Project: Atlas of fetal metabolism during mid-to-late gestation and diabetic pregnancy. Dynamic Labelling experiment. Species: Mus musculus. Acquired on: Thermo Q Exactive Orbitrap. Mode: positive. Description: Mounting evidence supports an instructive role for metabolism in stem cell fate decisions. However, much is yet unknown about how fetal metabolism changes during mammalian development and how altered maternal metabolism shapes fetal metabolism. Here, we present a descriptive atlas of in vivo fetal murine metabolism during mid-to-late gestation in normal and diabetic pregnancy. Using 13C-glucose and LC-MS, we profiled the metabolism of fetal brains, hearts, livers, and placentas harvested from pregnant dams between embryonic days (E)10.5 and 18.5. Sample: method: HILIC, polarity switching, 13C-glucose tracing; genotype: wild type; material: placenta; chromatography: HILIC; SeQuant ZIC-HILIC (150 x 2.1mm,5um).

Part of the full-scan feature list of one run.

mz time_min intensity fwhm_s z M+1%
88.0762 10.52 1.1e5 74 - -
383.2167 10.52 8.4e4 45 1 20
651.1141 10.52 5.1e4 17 - -
755.0885 10.52 4.9e4 14 - -
277.1025 10.52 4.3e4 21 - -
338.3407 10.52 3.7e4 349 1 28
228.1954 10.52 3.1e4 501 - -
70.5705 10.52 2.9e4 14 - -
423.1818 10.52 2.9e4 21 - -
283.1647 10.52 1.9e4 104 - -
712.0754 10.52 1.8e4 17 - -
158.0811 10.52 1.5e4 282 - -
487.2128 10.52 1.4e4 17 - -
226.1799 10.52 1.4e4 301 - -
139.0500 10.52 1.4e4 61 - -
128.1070 10.52 1.2e4 21 - -
188.1754 10.52 1.2e4 61 - -
226.1069 10.52 1.2e4 114 - -
176.0916 10.52 1.1e4 17 - -
196.0804 10.52 1.0e4 120 - -
153.1021 10.52 1.0e4 104 - -
151.0500 10.52 8.4e3 34 - -
120.0477 10.52 8.1e3 97 - -
124.0757 10.52 8.0e3 181 - -
182.0846 10.52 7.5e3 71 - -
173.0919 10.52 7.2e3 250 - -
136.0868 10.52 7.2e3 174 - -
157.0858 10.52 7.0e3 105 - -
206.0892 10.52 6.7e3 48 - -
210.1127 10.52 6.5e3 34 - -
113.1185 10.52 6.2e3 48 - -
181.1218 10.52 5.9e3 44 - -
203.1066 10.52 5.9e3 221 - -
203.1835 10.52 5.4e3 101 - -
263.0870 10.58 7.9e4 14 - -
245.0763 10.58 7.7e4 17 - -
298.1867 10.58 7.3e4 21 - -
506.9572 10.58 7.1e4 17 - -
279.0927 10.58 7.0e4 692 1 23
669.0771 10.58 6.2e4 17 1 47
657.1217 10.58 5.8e4 17 1 29
502.0013 10.58 5.5e4 17 - -
278.5720 10.58 4.6e4 14 - -
177.1020 10.58 4.5e4 27 - -
824.2444 10.58 4.5e4 14 1 32
194.1173 10.58 3.9e4 372 - -
218.1496 10.58 3.2e4 14 - -
205.1296 10.58 2.8e4 14 - -
126.0913 10.58 2.6e4 111 - -
175.1440 10.58 2.5e4 24 - -
154.0861 10.58 2.4e4 135 - -
257.1488 10.58 2.2e4 430 - -
234.1846 10.58 2.1e4 375 - -
212.0753 10.58 1.7e4 24 - -
790.5702 10.58 1.6e4 24 - -
189.1537 10.58 1.6e4 17 - -
228.1228 10.58 1.2e4 75 - -
856.3659 10.58 1.1e4 44 - -
190.0498 10.58 1.0e4 230 - -
790.7251 10.58 1.0e4 41 - -
271.1429 10.58 8.3e3 24 - -
256.2628 10.58 7.7e3 204 - -
150.1123 10.58 7.7e3 370 - -
370.2330 10.58 6.9e3 58 - -
80.0500 10.58 6.8e3 536 - -
141.0657 10.58 6.8e3 214 - -
125.0597 10.58 6.2e3 27 - -
197.1535 10.58 5.9e3 27 - -
130.0862 10.63 8.7e4 21 - -
528.9388 10.63 2.5e4 21 - -
679.1034 10.63 2.2e4 21 - -
388.1887 10.63 2.0e4 21 - -
112.1163 10.63 1.9e4 187 - -
144.1381 10.63 1.2e4 24 - -
147.0802 10.63 9.2e3 239 - -
382.1997 10.63 7.6e3 34 - -
401.2464 10.63 7.5e3 263 - -
117.0699 10.63 6.9e3 94 - -
466.0123 10.69 3.3e4 44 - -
445.1638 10.69 1.6e4 81 - -
119.0856 10.69 8.7e3 61 - -
338.0296 10.75 5.2e4 17 - -
214.6466 10.75 2.5e4 20 - -
360.0115 10.75 2.3e4 14 - -
261.1205 10.75 1.8e4 74 - -
151.6254 10.75 1.4e4 20 - -
112.1175 10.75 7.5e3 67 - -
246.9212 10.75 6.1e3 60 - -
230.9898 10.80 4.6e4 17 - -
400.1439 10.80 2.5e4 13 - -
252.9714 10.80 2.0e4 13 - -
369.2486 10.80 1.8e4 20 - -
185.1282 10.80 1.7e4 24 - -
122.0812 10.80 1.5e4 430 - -
402.2258 10.80 8.6e3 13 - -
173.1284 10.80 5.7e3 17 - -
174.1123 10.80 4.4e3 13 - -
88.0761 10.86 1.0e5 67 - -
207.1339 10.86 4.4e4 20 - -
258.9794 10.86 2.3e4 13 - -
505.9726 10.86 2.1e4 13 - -
70.0657 10.86 1.5e4 20 - -
289.9799 10.86 1.0e4 13 - -
920.5346 10.86 9.4e3 20 - -
126.0219 10.86 5.4e3 54 - -
177.0607 10.86 4.9e3 17 - -
138.0912 10.86 4.2e3 30 - -
483.9905 10.91 6.1e4 13 - -
650.0464 10.91 4.9e4 17 - -
344.1841 10.91 1.8e4 17 - -
404.1737 10.91 1.6e4 23 - -
920.9634 10.91 8.0e3 23 - -
263.0818 10.91 4.7e3 20 - -
357.2486 10.97 5.4e4 23 1 19
179.1282 10.97 4.5e4 20 2 21
775.2100 10.97 1.9e4 10 - -
152.0563 10.97 1.7e4 37 - -
163.1075 10.97 1.5e4 20 - -
920.6758 10.97 1.0e4 23 - -
920.8203 10.97 8.9e3 23 - -
87.0557 10.97 5.3e3 37 - -
197.1534 10.97 5.1e3 17 - -
97.0763 10.97 4.8e3 30 - -
131.0815 10.97 4.4e3 20 - -
214.1793 10.97 3.8e3 13 - -
322.9918 11.08 4.9e4 20 - -
362.9840 11.08 2.6e4 20 - -
341.0023 11.08 2.0e4 20 - -
933.8314 11.08 1.6e4 23 - -
384.9660 11.08 1.2e4 17 - -
242.9068 11.08 8.5e3 64 - -
185.9901 11.08 7.4e3 117 - -
933.6618 11.08 6.6e3 40 - -
383.2018 11.08 4.9e3 13 - -
288.9478 11.08 4.8e3 23 - -
144.1017 11.14 9.4e4 27 1 7
988.7044 11.14 1.3e4 17 - -
266.9659 11.14 1.2e4 44 - -
988.5256 11.14 1.1e4 23 - -
933.7756 11.14 8.0e3 23 - -
124.9375 11.14 7.2e3 67 - -
380.8934 11.14 5.8e3 64 - -
420.3177 11.14 5.5e3 40 - -
988.6434 11.19 1.5e4 13 - -
161.1346 11.19 1.5e4 13 - -
988.5864 11.19 1.4e4 33 - -
161.1228 11.19 1.4e4 20 - -
988.4653 11.19 1.2e4 26 - -
137.1323 11.19 4.0e3 33 - -
328.0741 11.25 8.6e4 13 - -
372.2152 11.25 8.4e4 17 1 14
84.0813 11.25 4.0e4 17 - -
306.0923 11.25 3.6e4 10 - -
116.1071 11.25 3.2e4 17 - -
98.0968 11.25 3.0e4 20 - -
183.1101 11.25 2.9e4 17 - -
162.1255 11.25 2.1e4 17 - -
205.0921 11.25 1.7e4 13 - -
143.1177 11.25 1.5e4 17 - -
112.0760 11.25 1.1e4 157 - -
300.9274 11.25 6.3e3 67 - -
180.9037 11.25 6.1e3 64 - -
536.1636 11.25 5.1e3 33 - -
118.0686 11.25 4.7e3 40 - -
96.0448 11.25 4.6e3 60 - -
156.9905 11.25 4.6e3 20 - -
198.9433 11.25 4.5e3 63 - -
306.0746 11.30 3.0e4 14 - -
72.0813 11.30 2.1e4 54 - -
112.1083 11.30 1.6e4 110 - -
218.1495 11.30 8.1e3 30 - -
400.8860 11.30 6.1e3 53 - -
101.0712 11.30 6.0e3 73 - -
286.2733 11.30 4.9e3 17 - -
452.8790 11.30 4.8e3 37 - -
200.1643 11.30 4.2e3 27 - -
742.1993 11.36 6.3e4 17 - -
371.6034 11.36 4.4e4 17 - -
203.1501 11.36 8.0e3 13 - -
617.1041 11.36 7.5e3 20 - -
227.1022 11.36 4.9e3 238 - -
138.0666 11.36 4.9e3 87 - -
234.0888 11.36 4.3e3 20 - -
118.0820 11.36 4.0e3 37 - -
255.0969 11.42 2.6e4 27 - -
251.1707 11.42 1.5e4 20 - -
234.9171 11.42 7.7e3 44 - -
302.9163 11.42 6.8e3 67 - -
124.0587 11.42 6.6e3 30 - -
115.9642 11.42 5.9e3 64 - -
202.0682 11.42 5.8e3 40 - -
133.1010 11.42 4.3e3 60 - -
277.1568 11.42 4.1e3 17 - -
183.1379 11.42 3.6e3 30 - -
234.1331 11.47 1.1e5 17 1 12
215.1386 11.47 8.9e4 20 - -
198.1123 11.47 6.2e4 17 - -
131.1178 11.47 4.5e4 20 - -
239.1690 11.47 4.3e4 20 - -
462.2466 11.47 3.2e4 24 1 16
